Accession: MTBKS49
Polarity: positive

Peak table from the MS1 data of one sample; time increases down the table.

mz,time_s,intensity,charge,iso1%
715.421,918,6.9e1,-,-
711.360,918,5.8e1,-,-
651.224,918,4.2e1,-,-
754.520,918,3.8e1,-,-
1186.566,918,3.6e1,-,-
112.016,918,1.4e2,-,-
607.268,918,1.4e2,-,-
608.272,918,1.0e2,-,-
644.272,918,7.9e1,-,-
700.457,918,7.8e1,-,-
501.361,918,6.0e1,-,-
616.266,918,4.9e1,-,-
598.501,918,4.7e1,-,-
701.450,918,4.6e1,-,-
545.407,918,4.1e1,-,-
843.466,918,3.8e1,-,-
611.284,919,1.2e2,1,40
791.466,919,9.7e1,-,-
429.373,919,5.3e1,-,-
686.229,919,3.5e1,-,-
643.274,920,1.8e2,-,-
675.281,920,1.1e2,-,-
762.502,920,6.4e1,-,-
808.514,920,5.7e1,-,-
721.399,920,5.6e1,-,-
720.436,920,4.5e1,-,-
715.199,920,3.8e1,-,-
503.362,920,3.7e1,-,-
679.227,920,3.6e1,-,-
705.422,920,9.8e1,-,-
644.285,920,6.3e1,-,-
144.981,920,3.9e1,-,-
719.415,921,8.6e1,-,-
775.514,921,8.2e1,-,-
149.024,921,7.9e1,-,-
282.280,921,5.9e1,-,-
728.483,921,5.6e1,-,-
730.433,921,4.3e1,-,-
703.439,921,3.7e1,-,-
780.528,922,1.5e2,-,-
759.442,922,1.1e2,-,-
794.525,922,8.7e1,-,-
725.355,922,6.2e1,-,-
706.426,922,6.1e1,-,-
831.484,922,4.8e1,-,-
726.513,922,4.1e1,-,-
585.260,922,3.7e1,-,-
807.515,922,3.6e1,-,-
457.349,922,3.4e1,-,-
745.490,922,1.7e2,-,-
815.493,922,1.3e2,-,-
338.276,922,7.4e1,-,-
810.538,922,7.2e1,-,-
713.374,922,7.0e1,-,-
793.444,922,5.3e1,-,-
727.479,922,5.0e1,-,-
413.317,922,3.7e1,-,-
729.452,923,8.1e1,-,-
707.463,923,7.7e1,-,-
177.052,923,6.0e1,-,-
184.983,923,4.2e1,-,-
745.476,923,1.6e2,-,-
759.431,923,1.1e2,-,-
754.473,923,6.2e1,-,-
811.524,923,5.3e1,-,-
717.422,923,4.7e1,-,-
710.472,923,4.2e1,-,-
140.979,923,3.6e1,-,-
415.322,924,7.6e1,-,-
743.469,924,7.1e1,-,-
679.360,924,6.4e1,-,-
757.552,924,5.0e1,-,-
816.497,924,9.9e1,-,-
817.471,924,7.1e1,-,-
823.525,924,6.3e1,-,-
770.560,924,5.7e1,-,-
262.250,924,5.7e1,-,-
229.138,924,4.9e1,-,-
665.392,924,4.5e1,-,-
828.510,925,9.4e1,-,-
106.907,925,7.5e1,-,-
709.474,925,7.1e1,-,-
144.983,925,5.0e1,-,-
839.500,925,3.7e1,-,-
598.489,925,3.6e1,-,-
799.464,925,1.5e2,-,-
431.257,925,1.2e2,-,-
714.468,925,1.1e2,-,-
756.550,925,8.7e1,-,-
822.537,926,1.1e2,-,-
761.463,926,9.0e1,-,-
701.428,926,7.5e1,-,-
726.509,926,6.1e1,-,-
702.452,926,4.5e1,-,-
689.416,926,3.8e1,-,-
742.501,926,6.7e1,-,-
243.885,926,6.2e1,-,-
843.462,926,5.9e1,-,-
780.518,927,8.4e1,-,-
757.421,927,8.3e1,-,-
543.400,927,4.2e1,-,-
777.418,927,3.6e1,-,-
531.391,927,3.6e1,-,-
739.428,927,3.6e1,-,-
745.459,927,1.4e2,-,-
599.431,927,1.3e2,-,-
779.508,927,6.6e1,-,-
776.500,927,4.9e1,-,-
697.382,927,4.6e1,-,-
282.277,928,6.2e1,-,-
737.455,928,5.0e1,-,-
715.210,928,4.0e1,-,-
761.476,929,8.0e1,-,-
740.508,929,7.8e1,-,-
734.467,929,3.7e1,-,-
707.454,930,1.2e2,-,-
752.482,930,5.7e1,-,-
674.437,930,9.5e1,-,-
596.473,931,5.2e1,-,-
698.416,931,4.6e1,-,-
405.228,931,3.8e1,-,-
765.466,931,1.2e2,1,52
790.493,931,1.2e2,1,63
747.460,931,1.1e2,-,-
708.452,931,6.1e1,-,-
701.415,931,5.9e1,-,-
757.558,931,5.6e1,-,-
659.379,931,4.7e1,-,-
591.490,931,4.5e1,-,-
229.138,931,3.5e1,-,-
760.523,932,5.3e1,-,-
103.957,932,5.2e1,-,-
415.250,932,4.2e1,-,-
720.436,932,3.8e1,-,-
685.270,932,8.7e1,-,-
594.275,932,7.7e1,-,-
762.503,932,5.8e1,-,-
736.486,932,4.8e1,-,-
696.434,932,3.7e1,-,-
650.415,933,8.4e1,1,57
730.455,933,6.2e1,-,-
715.462,933,5.8e1,-,-
673.415,933,5.2e1,-,-
749.434,933,5.1e1,-,-
692.422,933,4.7e1,-,-
592.257,933,4.3e1,-,-
487.226,933,4.3e1,-,-
658.409,933,4.2e1,-,-
704.424,933,3.7e1,-,-
817.510,933,5.7e1,-,-
182.960,933,4.6e1,-,-
318.210,933,4.4e1,-,-
679.369,933,3.8e1,-,-
616.411,934,1.4e2,-,-
653.258,934,1.3e2,1,48
451.284,934,1.3e2,1,47
665.406,934,9.5e1,1,52
778.527,934,6.4e1,-,-
733.444,934,6.0e1,-,-
787.495,934,5.9e1,-,-
728.465,934,5.7e1,-,-
391.282,934,5.6e1,-,-
885.476,934,5.0e1,-,-
434.281,934,4.3e1,-,-
519.373,934,4.2e1,-,-
385.245,934,4.1e1,-,-
754.516,934,3.9e1,-,-
649.414,934,1.5e2,-,-
435.290,934,1.3e2,1,33
631.399,934,8.1e1,-,-
316.199,934,8.0e1,-,-
663.390,934,7.4e1,-,-
343.224,934,6.6e1,-,-
804.542,934,5.4e1,-,-
661.409,934,4.5e1,-,-
237.148,934,3.8e1,-,-
425.269,934,3.7e1,-,-
435.284,935,1.4e2,1,32
770.548,935,8.5e1,-,-
474.314,935,7.9e1,-,-
672.428,935,7.5e1,-,-
335.261,935,6.1e1,-,-
583.419,935,5.0e1,-,-
475.325,935,4.5e1,-,-
184.986,935,4.1e1,-,-
468.287,935,3.7e1,-,-
827.495,935,1.7e2,-,-
451.279,935,1.2e2,-,-
632.407,935,7.6e1,-,-
291.194,935,5.3e1,-,-
652.260,935,3.9e1,-,-
188.958,935,3.5e1,-,-
801.529,936,1.7e2,-,-
597.488,936,1.4e2,1,51
761.473,936,5.7e1,-,-
531.391,936,5.5e1,1,40
384.336,936,5.4e1,-,-
315.194,936,5.2e1,-,-
951.559,936,5.1e1,-,-
637.277,936,5.0e1,-,-
